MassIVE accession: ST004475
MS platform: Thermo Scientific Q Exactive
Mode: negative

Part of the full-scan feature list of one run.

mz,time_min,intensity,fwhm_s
114.934,1.06,1.1e5,19
204.942,1.06,5.5e4,4
162.934,1.06,4.5e4,4
161.936,1.07,1.9e5,6
142.925,1.07,1.3e5,6
158.941,1.07,8.8e4,5
100.926,1.07,4.4e4,4
141.928,1.07,3.9e4,3
143.916,1.08,1.8e5,5
134.895,1.09,4.9e4,4
91.022,1.11,3.4e5,3
598.130,1.12,2.6e5,3
117.929,1.12,2.4e5,10
671.108,1.12,2.2e5,5
672.150,1.12,2.2e5,2
524.112,1.12,1.7e5,3
746.168,1.12,1.3e5,4
865.502,1.12,1.3e5,5
735.120,1.12,1.1e5,4
525.111,1.12,9.5e4,2
420.297,1.13,2.4e5,7
457.226,1.13,9.5e4,4
343.171,1.14,3.5e5,7
250.145,1.14,3.3e5,7
455.191,1.14,3.2e5,4
433.140,1.14,1.4e5,6
236.096,1.14,1.3e5,7
412.192,1.14,9.9e4,6
621.111,1.14,8.7e4,3
484.305,1.14,8.3e4,3
427.287,1.15,3.6e5,5
150.009,1.15,3.4e5,5
694.568,1.15,2.5e5,5
421.227,1.15,2.1e5,3
360.047,1.15,1.9e5,5
507.085,1.15,1.8e5,5
493.085,1.15,1.7e5,3
417.596,1.15,1.4e5,6
417.051,1.15,1.4e5,5
451.307,1.15,1.4e5,6
445.084,1.15,1.4e5,3
404.309,1.15,1.3e5,5
639.501,1.15,1.1e5,5
557.098,1.15,1.0e5,3
669.163,1.15,9.5e4,4
454.195,1.15,8.9e4,3
410.222,1.15,8.7e4,5
656.142,1.15,8.4e4,2
505.051,1.15,8.2e4,3
602.089,1.15,8.0e4,4
242.056,1.16,2.0e5,7
413.272,1.16,1.5e5,8
293.179,1.16,1.4e5,3
467.244,1.16,1.3e5,5
180.034,1.16,1.3e5,11
653.301,1.16,1.2e5,3
91.957,1.16,8.2e4,4
656.424,1.16,6.6e4,6
415.306,1.17,3.5e5,6
672.138,1.17,2.8e5,4
507.030,1.17,2.8e5,6
121.031,1.17,2.6e5,7
413.291,1.17,2.5e5,5
436.273,1.17,2.3e5,8
415.288,1.17,2.3e5,6
357.014,1.17,2.3e5,6
74.991,1.17,2.2e5,5
167.020,1.17,2.0e5,5
479.070,1.17,2.0e5,5
543.082,1.17,2.0e5,6
581.049,1.17,1.4e5,4
361.045,1.17,1.3e5,5
685.543,1.17,1.3e5,5
317.072,1.17,1.0e5,3
466.302,1.18,2.5e5,5
864.576,1.18,2.4e5,4
390.045,1.18,2.2e5,5
319.231,1.18,2.1e5,4
389.077,1.18,2.0e5,5
395.244,1.18,1.9e5,6
305.049,1.18,1.8e5,8
299.081,1.18,1.8e5,6
866.591,1.18,1.7e5,3
443.248,1.18,1.4e5,7
461.312,1.18,1.3e5,5
376.271,1.18,1.0e5,4
435.009,1.18,9.6e4,3
243.070,1.18,9.5e4,3
421.244,1.18,6.7e4,3
445.200,1.19,3.5e5,5
205.160,1.19,1.9e5,8
431.032,1.19,1.9e5,5
309.174,1.19,1.3e5,4
339.327,1.19,1.2e5,3
92.022,1.19,1.1e5,5
321.174,1.20,3.5e5,4
273.127,1.20,1.9e5,3
249.150,1.20,1.9e5,5
432.222,1.20,1.8e5,3
321.044,1.20,1.3e5,11
344.174,1.20,1.0e5,5
412.066,1.21,3.3e5,3
816.576,1.21,2.8e5,3
315.058,1.21,2.7e5,5
377.004,1.21,2.5e5,2
405.286,1.21,2.4e5,5
410.800,1.21,2.4e5,4
375.025,1.21,2.3e5,5
655.422,1.21,2.2e5,6
309.280,1.21,2.0e5,3
411.335,1.21,2.0e5,3
358.994,1.21,2.0e5,3
313.165,1.21,1.7e5,9
435.046,1.21,1.2e5,4
218.980,1.21,1.1e5,11
343.286,1.22,3.4e5,2
356.190,1.22,3.2e5,2
223.134,1.22,2.9e5,12
301.006,1.22,2.8e5,4
221.155,1.22,2.4e5,9
205.049,1.22,2.1e5,5
215.967,1.22,2.1e5,4
280.094,1.22,2.1e5,5
363.203,1.22,1.7e5,9
305.161,1.22,1.6e5,10
227.005,1.22,1.3e5,6
241.039,1.23,3.5e5,5
315.254,1.23,3.2e5,3
578.346,1.23,2.9e5,3
300.200,1.23,2.8e5,2
265.075,1.23,2.5e5,9
241.217,1.23,2.2e5,3
236.105,1.23,1.7e5,9
391.198,1.23,1.5e5,7
375.202,1.23,1.4e5,11
227.165,1.23,1.2e5,14
226.007,1.23,1.1e5,8
155.108,1.23,1.1e5,9
379.197,1.23,1.0e5,7
285.171,1.23,1.0e5,6
317.161,1.24,3.3e5,7
313.239,1.24,3.3e5,3
333.156,1.24,3.2e5,6
191.181,1.24,2.6e5,2
257.140,1.24,2.6e5,7
331.176,1.24,2.2e5,7
239.129,1.24,2.1e5,9
257.176,1.24,2.1e5,3
311.223,1.24,1.8e5,4
241.108,1.24,1.8e5,9
295.228,1.24,1.7e5,3
241.145,1.24,1.7e5,8
286.185,1.24,1.5e5,3
206.057,1.24,1.5e5,9
287.150,1.24,1.4e5,9
229.144,1.24,1.4e5,10
327.254,1.24,1.4e5,2
355.286,1.24,1.2e5,2
405.213,1.24,1.0e5,11
389.219,1.24,1.0e5,7
197.082,1.24,9.2e4,14
275.114,1.25,2.5e5,7
275.150,1.25,2.3e5,9
349.187,1.25,2.3e5,6
309.171,1.25,2.1e5,6
361.182,1.25,2.0e5,5
240.106,1.25,2.0e5,5
253.145,1.25,2.0e5,11
276.127,1.25,1.9e5,3
285.207,1.25,1.7e5,5
207.139,1.25,1.4e5,10
329.191,1.25,1.3e5,7
365.118,1.25,1.1e5,6
245.103,1.26,3.6e5,9
289.129,1.26,3.4e5,7
219.087,1.26,2.7e5,9
335.171,1.26,2.6e5,8
191.092,1.26,2.4e5,8
303.145,1.26,2.4e5,7
315.181,1.26,2.0e5,7
229.108,1.26,1.9e5,7
347.171,1.26,1.8e5,7
315.145,1.26,1.8e5,9
285.134,1.26,1.5e5,7
271.119,1.26,1.5e5,9
287.114,1.26,1.5e5,3
146.046,1.26,1.3e5,8
227.129,1.26,1.3e5,12
215.129,1.26,1.3e5,8
351.166,1.26,1.2e5,5
261.134,1.26,1.1e5,15
219.124,1.26,1.1e5,8
393.213,1.26,1.0e5,5
255.124,1.26,1.0e5,7
407.229,1.26,9.3e4,3
187.134,1.26,9.3e4,13
209.155,1.26,9.2e4,6
137.991,1.26,8.8e4,9
173.045,1.26,3.3e5,9
201.113,1.26,2.6e5,10
314.946,1.26,2.3e5,10
147.066,1.26,2.2e5,9
133.051,1.26,2.1e5,8
220.996,1.26,1.6e5,11
143.035,1.26,1.5e5,12
235.119,1.26,1.4e5,6
162.020,1.26,1.3e5,13
227.093,1.26,1.0e5,8
182.921,1.26,8.9e4,3
175.098,1.26,8.6e4,6
123.009,1.26,7.1e4,7
203.092,1.27,3.5e5,8
412.192,1.27,3.0e5,6
99.009,1.27,2.7e5,11
164.035,1.27,2.0e5,10
247.119,1.27,1.8e5,8
231.124,1.27,1.4e5,10
144.067,1.27,1.4e5,10
115.921,1.27,1.3e5,7
169.051,1.27,1.2e5,9
168.067,1.27,1.2e5,9
256.996,1.27,1.1e5,6
167.020,1.27,1.0e5,10
203.056,1.27,7.6e4,12
463.013,1.27,7.3e4,4
171.958,1.28,2.8e5,6
157.872,1.28,2.7e5,8
149.945,1.28,2.2e5,6
74.024,1.28,1.1e5,25
125.061,1.28,1.1e5,14
77.015,1.28,9.7e4,17
139.020,1.28,9.5e4,13
153.031,1.28,8.5e4,11
186.077,1.28,8.2e4,8
78.959,1.28,6.8e4,5
148.906,1.29,3.0e5,6
187.061,1.29,2.4e5,10
189.077,1.29,2.2e5,9
115.004,1.29,1.7e5,10
381.009,1.29,1.7e5,8
72.993,1.29,1.2e5,13
161.045,1.29,1.1e5,17
130.061,1.29,1.1e5,14
166.014,1.29,8.8e4,12
126.936,1.29,8.4e4,10
435.269,1.29,7.9e4,3
144.030,1.29,7.2e4,4
153.056,1.29,7.1e4,11
202.072,1.29,6.3e4,6
179.038,1.30,3.4e5,8
283.029,1.30,2.2e5,10
103.957,1.30,1.4e5,5
345.016,1.30,1.3e5,7
112.015,1.30,1.2e5,14
163.040,1.30,1.1e5,15
127.015,1.30,9.4e4,10
156.001,1.30,8.5e4,20
156.067,1.30,8.1e4,12
410.987,1.30,7.6e4,5
188.101,1.30,6.4e4,3
494.074,1.30,6.3e4,5
178.815,1.31,3.1e5,5
236.971,1.31,2.7e5,12
114.936,1.31,2.5e5,11
127.997,1.31,2.3e5,15
176.817,1.31,2.3e5,5
169.850,1.31,1.9e5,4
167.852,1.31,1.7e5,3
157.871,1.31,1.6e5,9
90.028,1.31,1.3e5,12
173.956,1.31,1.3e5,5
116.935,1.31,1.1e5,10
157.994,1.31,8.0e4,11
128.933,1.31,7.3e4,4
140.036,1.31,7.2e4,5
365.031,1.31,7.1e4,4
154.947,1.31,6.5e4,3
218.999,1.31,5.4e4,6
173.082,1.32,3.5e5,10
202.026,1.32,3.1e5,14
263.012,1.32,1.6e5,8
159.030,1.32,1.6e5,7
92.034,1.32,1.4e5,13
328.984,1.32,1.4e5,6
235.974,1.32,1.4e5,13
239.033,1.32,1.3e5,7
153.982,1.32,1.2e5,8
387.026,1.32,1.2e5,6
159.869,1.32,1.2e5,8
172.098,1.32,1.0e5,12
82.954,1.32,9.3e4,6
232.975,1.32,8.9e4,16
96.960,1.32,8.4e4,5
182.046,1.32,7.9e4,19
239.013,1.32,6.5e4,4
149.001,1.32,6.3e4,6
263.114,1.32,5.1e4,2
144.045,1.33,2.8e5,13
100.946,1.33,2.0e5,7
246.008,1.33,1.9e5,9
130.051,1.33,1.6e5,11
94.972,1.33,1.4e5,12
131.035,1.33,1.4e5,16
83.001,1.33,1.0e5,14
172.040,1.33,1.0e5,8
83.050,1.33,9.3e4,7
100.926,1.33,8.6e4,4
275.046,1.33,8.0e4,7
152.035,1.33,7.8e4,20
142.917,1.33,6.8e4,6
224.024,1.34,1.4e5,10
110.025,1.34,1.4e5,13
118.030,1.34,9.9e4,16
76.012,1.34,8.5e4,15
243.992,1.34,7.6e4,6
155.046,1.34,5.6e4,12
116.035,1.35,2.2e5,17
135.051,1.35,8.9e4,13
205.072,1.35,8.8e4,12
108.022,1.35,5.9e4,18
427.169,1.36,2.3e5,8
182.010,1.36,8.8e4,12
816.575,1.36,7.7e4,16
125.025,1.36,6.7e4,6
86.025,1.36,6.3e4,6
429.166,1.36,6.0e4,13
152.047,1.36,5.9e4,6
866.591,1.36,5.5e4,14
143.023,1.36,5.0e4,3
119.947,1.37,3.6e5,10
393.278,1.37,2.4e5,5
183.005,1.37,1.4e5,14
121.944,1.37,1.2e5,3
187.861,1.37,8.9e4,7
395.275,1.37,7.7e4,9
163.840,1.38,2.2e5,24
165.837,1.38,2.2e5,15
143.868,1.38,1.1e5,3
191.857,1.38,1.0e5,5
193.854,1.38,8.0e4,5
83.050,1.38,6.8e4,11
155.083,1.38,6.8e4,17
864.575,1.38,5.9e4,14
165.067,1.38,5.2e4,5
514.284,1.39,1.5e5,11
221.852,1.39,1.5e5,9
268.801,1.39,1.4e5,5
219.855,1.39,1.3e5,11
266.804,1.39,9.0e4,5
215.010,1.39,8.8e4,17
568.093,1.39,6.6e4,5
177.845,1.39,6.6e4,7
139.051,1.39,5.4e4,5
175.840,1.40,2.4e5,4
171.831,1.40,1.9e5,9
121.031,1.40,1.6e5,18
173.829,1.40,1.3e5,12
141.030,1.40,8.7e4,12
217.108,1.40,8.4e4,5
270.798,1.40,8.1e4,11
208.845,1.40,6.9e4,14
189.858,1.40,5.4e4,2
167.038,1.40,4.8e4,6
90.019,1.40,4.5e4,3
151.874,1.41,2.6e5,7
136.862,1.41,2.5e5,10
173.843,1.41,2.3e5,4
138.860,1.41,1.7e5,9
176.981,1.41,1.2e5,17
203.799,1.42,3.3e5,6
177.837,1.42,8.3e4,3
214.988,1.42,7.8e4,14
158.863,1.42,7.4e4,6
169.017,1.42,7.1e4,25
157.864,1.42,7.1e4,7
178.834,1.42,6.8e4,3
217.072,1.42,6.2e4,3
210.931,1.42,6.0e4,23
274.962,1.42,5.4e4,3
239.013,1.42,5.0e4,11
126.905,1.43,2.2e5,5
152.884,1.43,1.3e5,17
186.925,1.43,1.2e5,4
170.848,1.43,1.2e5,5
180.860,1.43,1.1e5,7
96.960,1.43,8.7e4,15
162.772,1.43,8.4e4,23
178.859,1.43,8.2e4,7
97.965,1.43,5.5e4,7
246.913,1.43,4.8e4,10
543.071,1.44,3.0e5,8
159.905,1.44,2.6e5,5
541.074,1.44,2.6e5,9
333.091,1.44,1.9e5,13
138.890,1.44,1.4e5,6
194.956,1.44,1.2e5,19
199.713,1.44,1.2e5,8
139.023,1.44,9.0e4,10
226.996,1.44,8.8e4,6
179.955,1.44,8.3e4,5
